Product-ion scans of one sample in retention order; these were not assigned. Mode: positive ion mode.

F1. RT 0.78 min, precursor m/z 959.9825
959.9723  100; 958.0717  5; 939.9337  9; 915.4851  16; 821.7299  10
780.1652  7; 764.3010  13; 752.5629  3; 689.3608  12; 584.2907  15
577.2605  16; 519.7295  4; 488.9953  3; 481.0142  11; 314.0997  22
306.8641  15

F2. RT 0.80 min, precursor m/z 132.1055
132.1037  100; 113.9662  7; 87.0975  10; 86.0990  51

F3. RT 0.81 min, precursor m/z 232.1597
212.9764  50; 173.0879  100; 151.9738  33; 85.0290  96

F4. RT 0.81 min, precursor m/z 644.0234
644.0157  100; 554.6288  3; 540.8367  6; 519.7278  4; 518.1987  9
426.7744  12; 419.0317  8; 324.8725  7; 271.9229  6; 242.1015  11

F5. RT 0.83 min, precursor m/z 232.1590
232.1562  100; 199.0962  6; 173.0745  5; 145.1107  5; 144.1080  8
85.0340  12

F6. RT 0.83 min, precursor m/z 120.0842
120.0814  100; 102.0587  15

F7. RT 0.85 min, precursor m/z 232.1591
232.1572  100; 215.9149  6; 175.0964  9; 173.0841  15; 155.1090  8
142.9994  5; 85.0236  12

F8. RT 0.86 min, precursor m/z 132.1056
132.1037  100; 87.1030  8; 86.1002  30

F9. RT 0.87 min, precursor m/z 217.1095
217.1081  100; 199.0989  5; 157.0860  11; 133.1090  8; 111.0792  13

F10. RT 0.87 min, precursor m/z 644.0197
640.8649  35; 638.5047  66; 617.0380  29; 596.0095  100; 546.1085  45
545.0956  81; 533.7916  18; 466.9828  41; 407.9530  59; 275.1609  87
261.1429  57

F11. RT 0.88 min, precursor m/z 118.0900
118.1248  10; 118.0872  100; 118.0654  57; 117.0579  27

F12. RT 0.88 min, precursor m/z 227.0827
210.0523  52; 209.0753  55; 130.0111  100; 124.0381  32

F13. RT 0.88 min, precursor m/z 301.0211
301.0170  15; 299.1048  15; 284.1520  22; 267.2732  18; 265.1512  17
263.1486  49; 223.0575  15; 222.0604  14; 221.9453  19; 221.0601  100
219.0426  30; 214.1101  13; 205.1023  22; 187.0867  16; 186.0944  51
185.0889  19; 176.0958  21; 168.0621  21; 159.0844  12; 158.0857  18
100.0723  15; 75.0448  26

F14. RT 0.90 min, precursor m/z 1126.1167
923.0114  7; 922.0106  34; 341.9624  3; 206.1023  14; 205.0995  100
189.0760  15; 188.0715  58; 188.0232  2; 147.0613  3; 143.0697  2
118.0689  2

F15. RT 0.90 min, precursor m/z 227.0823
227.0832  100; 210.0546  15; 209.1545  8; 96.0116  12

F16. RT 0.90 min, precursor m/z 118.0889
118.0868  100; 118.0666  60

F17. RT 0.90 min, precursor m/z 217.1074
217.1080  100; 197.0822  4; 181.0901  5; 148.0864  4

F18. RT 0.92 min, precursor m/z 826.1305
624.0529  3; 624.0256  2; 623.0436  13; 622.0304  100; 558.0095  2
540.0154  8; 477.9855  4; 475.9936  3; 413.9743  3; 393.9705  2
351.9677  2; 331.9485  2; 309.9457  2; 206.1033  5; 205.0979  31
189.0759  5; 188.0712  18

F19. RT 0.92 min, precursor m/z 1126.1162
923.0198  12; 922.0130  37; 206.1002  8; 205.0981  100; 189.0710  4
188.0724  49; 146.0531  3; 118.0696  2

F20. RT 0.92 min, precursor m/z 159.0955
159.0962  100; 142.0651  25; 141.9581  22; 132.0821  26; 131.9747  20
83.0482  5

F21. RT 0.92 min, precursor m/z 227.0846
227.0813  100; 210.0485  17; 182.0586  14; 181.1024  9

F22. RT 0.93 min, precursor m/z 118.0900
118.0863  100; 90.0971  12

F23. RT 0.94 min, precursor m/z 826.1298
624.0489  3; 623.0302  17; 622.0269  100; 620.7069  2; 575.9992  3
540.0027  5; 478.0036  2; 475.9912  2; 457.9917  2; 309.9478  2
205.0974  27; 189.0751  3; 188.0720  14

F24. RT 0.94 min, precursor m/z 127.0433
127.0414  100; 82.0668  9

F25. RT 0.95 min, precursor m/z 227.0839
210.0517  67; 207.7576  62; 196.1141  81; 186.9793  96; 111.0814  100
109.0682  76

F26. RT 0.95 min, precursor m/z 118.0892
118.1202  13; 118.0869  100; 118.0642  34; 117.0744  7; 117.0533  12

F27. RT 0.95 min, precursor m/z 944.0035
942.3774  36; 868.0179  70; 850.8766  39; 746.7894  32; 660.0029  80
521.6783  39; 520.0540  68; 486.0401  42; 411.8089  62; 400.9623  54
400.9361  52; 362.9932  100; 314.0079  37; 206.0727  75

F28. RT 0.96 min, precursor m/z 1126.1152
923.0003  10; 922.0044  47; 789.9922  4; 677.9779  2; 657.9609  3
227.0845  5; 207.1117  2; 206.1033  15; 205.0975  100; 189.0763  10
188.0715  81; 146.0672  5; 118.0633  2

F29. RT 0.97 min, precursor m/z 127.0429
127.1130  9; 127.0746  11; 127.0403  100; 126.8360  6

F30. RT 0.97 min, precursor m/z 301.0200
285.1865  17; 283.2705  12; 247.1418  16; 222.0731  17; 221.0614  100
219.0488  20; 200.0603  5; 195.0232  20; 188.0716  27; 185.0853  34
175.9002  8; 97.0750  15

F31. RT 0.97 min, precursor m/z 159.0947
159.0918  100; 142.0619  16; 141.9597  32; 132.0842  24; 122.1060  18
117.9653  17; 97.9690  22

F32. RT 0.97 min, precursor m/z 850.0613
809.0106  13; 807.9998  100; 807.3695  7; 676.0245  9; 675.9796  21
622.0408  9; 544.9619  10; 543.9642  15; 539.0661  7; 523.9714  7
473.1281  8; 389.9981  10; 378.9766  9; 322.9888  7; 315.9403  9
296.9138  10; 243.0671  13; 229.1456  8; 205.0981  17; 173.0887  10
153.9924  9; 143.9386  10

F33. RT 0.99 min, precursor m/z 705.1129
602.0020  12; 545.1069  21; 537.8799  11; 403.8516  21; 400.9343  13
318.8385  10; 284.8722  20; 197.0769  16; 188.0638  18; 154.0821  10
84.0824  100

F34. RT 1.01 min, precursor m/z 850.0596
808.9972  54; 808.0096  100; 758.3551  15; 676.0010  29; 645.0505  16
637.9503  11; 623.1599  14; 582.2957  10; 572.0221  11; 543.9484  17
470.9659  12; 444.9949  13; 431.9273  12; 391.9278  11; 348.9776  14
304.9243  15; 299.9221  13; 254.9690  11; 245.9454  13; 228.9101  11
227.9286  13; 188.0730  11

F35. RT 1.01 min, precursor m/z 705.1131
644.0371  11; 633.0751  19; 622.0479  22; 617.0577  7; 605.6299  5
546.0928  13; 504.7726  9; 499.9238  4; 499.2932  8; 492.9665  13
456.9964  10; 438.0039  11; 400.9535  8; 291.1649  5; 205.0987  26
84.0823  100

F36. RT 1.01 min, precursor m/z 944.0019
943.9984  100; 761.8115  10; 582.2681  10; 556.6955  17; 552.8268  8
545.0809  13; 466.9845  10; 405.1812  11; 382.7980  13; 349.1555  13
344.0434  12; 341.0095  13; 339.0594  9; 263.1534  14; 262.8966  7
249.0535  12; 243.0702  17; 227.0830  13; 205.1012  34; 188.0706  5

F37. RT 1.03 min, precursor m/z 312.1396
312.1371  15; 299.1249  13; 263.1445  31; 247.1148  17; 246.1179  19
221.1304  15; 217.0677  11; 204.0966  9; 186.0900  19; 176.0919  100
176.0663  9; 161.0432  11; 160.0442  88; 158.0828  12; 155.1757  8
144.0664  9; 114.0584  8; 114.0334  8; 112.0725  9; 110.0601  9
99.0433  8; 86.0581  9

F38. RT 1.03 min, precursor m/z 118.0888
118.0853  100; 78.0831  3

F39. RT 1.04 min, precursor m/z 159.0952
159.0929  100; 146.9662  16; 142.0714  23; 141.9603  65; 132.0859  34
123.9726  6; 113.9641  25; 98.9464  21

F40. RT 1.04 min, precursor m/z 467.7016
460.1779  29; 459.1932  54; 458.6913  100; 438.2224  31; 421.2019  14
421.1736  15; 407.1917  14; 397.1830  23; 379.6674  14; 321.1423  20
263.1477  47; 246.1135  17; 205.0997  16; 203.1153  14; 188.1126  15
186.0865  28; 176.0966  60; 164.9243  19; 160.0499  37; 153.0756  17
145.0443  23; 124.0517  20

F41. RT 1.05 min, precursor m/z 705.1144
700.8776  8; 664.0888  9; 643.9912  3; 619.1896  7; 618.8701  6
510.0587  16; 434.7436  19; 286.8665  13; 228.8091  5; 227.0805  17
205.0969  21; 85.0876  31; 84.1049  23; 84.0811  100

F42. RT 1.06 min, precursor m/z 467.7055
459.6902  34; 459.1837  34; 458.6946  100; 438.2055  18; 421.1865  12
407.1885  15; 379.1664  11; 338.1526  11; 263.1468  38; 259.1778  9
246.1160  9; 222.1209  9; 221.1247  14; 209.1156  10; 204.0986  28
190.0572  9; 179.0923  11; 176.0950  35; 140.0696  9; 124.0793  10
118.0860  9; 111.0657  12

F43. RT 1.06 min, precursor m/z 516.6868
495.1633  21; 460.9648  19; 460.2045  13; 459.7068  12; 459.6798  11
459.1849  25; 458.6949  100; 438.2426  26; 438.2041  20; 421.1834  12
396.2083  11; 379.1721  15; 334.9989  11; 287.1429  15; 264.1564  13
263.1430  24; 230.0991  15; 204.0938  15; 203.1136  12; 186.0885  13
176.0982  21; 158.0798  11

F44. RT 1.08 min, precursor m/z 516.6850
468.7016  14; 468.2107  29; 467.6897  37; 466.6900  18; 459.1918  76
458.6935  100; 438.2276  14; 421.1654  16; 407.1968  16; 396.1926  26
264.1516  15; 263.1457  32; 246.1195  29; 245.1404  17; 219.1088  17
217.1610  20; 188.0679  26; 185.0966  19; 179.0958  18; 176.0925  24
176.0755  14; 168.0790  14

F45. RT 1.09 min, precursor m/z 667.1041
623.6603  4; 623.0276  15; 622.9739  6; 622.0233  100; 597.2543  8
593.3008  4; 585.8798  4; 582.2707  2; 477.9851  15; 476.9772  3
460.9994  12; 413.9583  7; 410.9866  6; 408.9583  8; 393.9712  8
371.9638  9; 349.9683  5

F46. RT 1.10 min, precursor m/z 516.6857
467.6962  25; 465.7011  14; 461.1792  18; 460.6852  12; 460.2193  15
460.1871  13; 459.6860  13; 459.1958  100; 458.6926  87; 439.2101  15
438.2268  12; 421.1649  13; 407.1945  15; 343.1716  15; 330.1296  14
322.9772  12; 320.1241  17; 263.1485  42; 246.1222  23; 205.0949  30
176.0976  48; 110.0638  11

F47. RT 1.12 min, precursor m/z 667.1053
627.9243  7; 623.0859  6; 623.0369  19; 622.0286  100; 583.2647  6
582.2870  11; 558.0162  12; 539.9854  10; 517.1687  8; 512.0122  5
478.9559  7; 475.9958  7; 468.2083  6; 416.1219  5; 393.9652  8
353.9566  12; 277.0284  7; 274.9264  7; 264.1548  5; 231.0507  12
205.0969  12; 186.9632  6

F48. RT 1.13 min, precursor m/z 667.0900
624.0272  21; 623.0220  51; 622.9659  12; 622.0292  100; 581.9650  14
540.2488  20; 540.0031  12; 526.6495  17; 489.1243  17; 478.0099  13
460.9662  37; 457.9838  23; 393.9659  17; 350.9835  21; 291.9313  13
290.9256  17; 274.9447  22; 269.9362  11; 268.9227  15; 263.1451  17
203.1233  27; 191.9597  14

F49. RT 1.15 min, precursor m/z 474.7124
465.6905  22; 459.1943  90; 458.6929  100; 390.1710  30; 386.1914  16
366.1797  18; 346.9532  15; 320.1387  31; 303.1256  19; 263.1799  20
263.1471  68; 247.1263  17; 246.1169  15; 245.1327  20; 221.1246  17
217.0970  15; 203.1179  15; 188.0694  29; 186.0864  40; 176.0963  44
166.0471  23; 100.0689  20

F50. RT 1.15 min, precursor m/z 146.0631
146.0618  100; 130.0880  18; 130.0512  18; 119.0677  11; 118.0659  61
102.0929  14

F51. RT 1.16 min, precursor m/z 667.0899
623.0227  15; 622.0278  100; 564.2717  5; 518.2877  6; 466.9915  9
463.1083  8; 458.6885  14; 455.9711  10; 454.1241  6; 411.9916  8
395.9640  9; 352.9551  8; 331.9651  7; 327.9617  9; 250.9073  15
229.0883  7; 228.9079  8; 227.0702  6; 205.0968  11; 204.0964  6
158.9097  11; 142.9362  9

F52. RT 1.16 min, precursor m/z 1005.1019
973.3727  11; 943.9550  7; 923.0435  5; 922.9937  11; 921.9904  5
919.3910  10; 917.3788  4; 916.3458  4; 850.0555  5; 811.9857  6
757.3325  8; 677.9755  6; 634.8275  6; 605.0512  5; 470.7389  7
468.1872  10; 438.1915  5; 402.9810  7; 205.0976  15; 188.0714  21
85.0996  11; 84.0833  100

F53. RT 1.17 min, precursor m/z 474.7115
459.1924  65; 458.6879  100; 449.6685  9; 440.2074  11; 438.1957  17
421.1844  20; 379.1805  12; 273.1136  9; 263.1506  35; 246.1213  16
234.0883  10; 229.0862  23; 221.1266  14; 205.0978  15; 188.0707  12
186.0824  12; 176.0921  19; 174.0785  10; 122.0644  11; 112.0556  10
101.0649  10; 93.0743  12

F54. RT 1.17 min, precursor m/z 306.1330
303.1400  23; 286.1859  32; 280.3050  8; 263.1532  36; 246.1341  19
229.0816  21; 221.1237  21; 205.0999  61; 203.1179  34; 199.0825  35
189.1518  7; 188.1730  5; 188.0763  68; 176.0770  22; 160.0423  100
129.0815  32

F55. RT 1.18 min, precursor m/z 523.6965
475.1953  16; 474.7158  10; 465.6948  19; 459.1873  14; 458.6884  100
439.1944  18; 422.1814  11; 407.1800  18; 391.1782  9; 379.1562  20
360.9937  8; 331.1383  9; 320.1284  11; 254.1001  13; 246.1134  11
245.1466  15; 227.0753  12; 222.1231  8; 199.0864  10; 198.0784  11
176.0944  11; 98.0560  18

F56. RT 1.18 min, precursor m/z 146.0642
146.0608  100; 130.0862  18; 130.0551  29; 128.9520  10; 118.0674  24
83.0520  7

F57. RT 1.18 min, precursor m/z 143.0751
143.0732  100; 125.9916  17; 124.0404  26; 115.0577  18

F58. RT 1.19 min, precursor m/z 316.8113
302.1193  4; 299.1241  10; 264.1467  7; 263.7951  4; 263.1461  16
247.1197  4; 246.1199  8; 221.1285  6; 217.0612  5; 190.1028  6
186.0836  11; 177.0974  4; 176.0927  91; 161.0444  6; 160.0443  100
158.0825  6; 115.0383  9; 114.0392  19; 99.0460  9; 98.0624  7
86.0633  14; 85.0291  8

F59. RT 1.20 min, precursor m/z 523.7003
519.0071  9; 475.2191  10; 474.7135  9; 460.1901  13; 459.7116  12
459.6790  8; 459.1890  7; 458.6964  100; 439.2029  8; 438.2205  7
320.1437  6; 267.7932  7; 262.1308  8; 246.1243  8; 218.1045  7
204.1018  7; 203.1118  6; 188.0719  21; 181.1227  9; 176.0860  7
140.0687  9; 86.0626  8

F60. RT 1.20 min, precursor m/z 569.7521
528.0019  12; 468.1888  16; 467.7057  16; 459.6862  46; 459.1921  54
458.6981  100; 452.1721  14; 439.2091  24; 438.2070  30; 407.1816  25
390.1654  11; 338.1466  11; 302.1204  17; 263.1418  31; 258.1039  10
246.1191  16; 204.1164  29; 187.0918  20; 186.0825  26; 176.0929  51
164.9140  17; 158.0773  16

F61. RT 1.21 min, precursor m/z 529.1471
458.6999  4; 433.1635  10; 382.0161  14; 249.0683  29; 246.1175  27
227.0834  100; 221.1272  18; 205.1008  56; 191.1213  19; 188.0715  22
182.0612  23

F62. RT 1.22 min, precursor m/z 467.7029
460.6969  3; 460.1766  4; 459.6937  18; 459.1921  52; 458.6908  100
438.2137  13; 407.1846  2; 379.6692  6; 379.1720  13; 338.1457  3
321.1397  3; 320.1364  5; 263.1489  17; 246.1228  9; 228.1149  3
221.1269  5; 204.0986  4; 186.0913  6; 177.0938  3; 176.0932  25
160.0426  7; 158.0845  3

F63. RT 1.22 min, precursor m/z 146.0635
146.0609  100; 130.0506  19; 128.9543  13; 127.0385  18; 118.0692  34

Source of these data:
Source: Homo sapiens
Mass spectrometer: maXis
Study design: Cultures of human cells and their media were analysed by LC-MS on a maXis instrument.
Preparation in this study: Extraction followed a lab SOP for saliva extraction; LC-MS/MS on a maXis instrument.
Method: maXis
Material: cell culture
Dataset: Human cell cultures
Keywords: cell cultures, media
Repository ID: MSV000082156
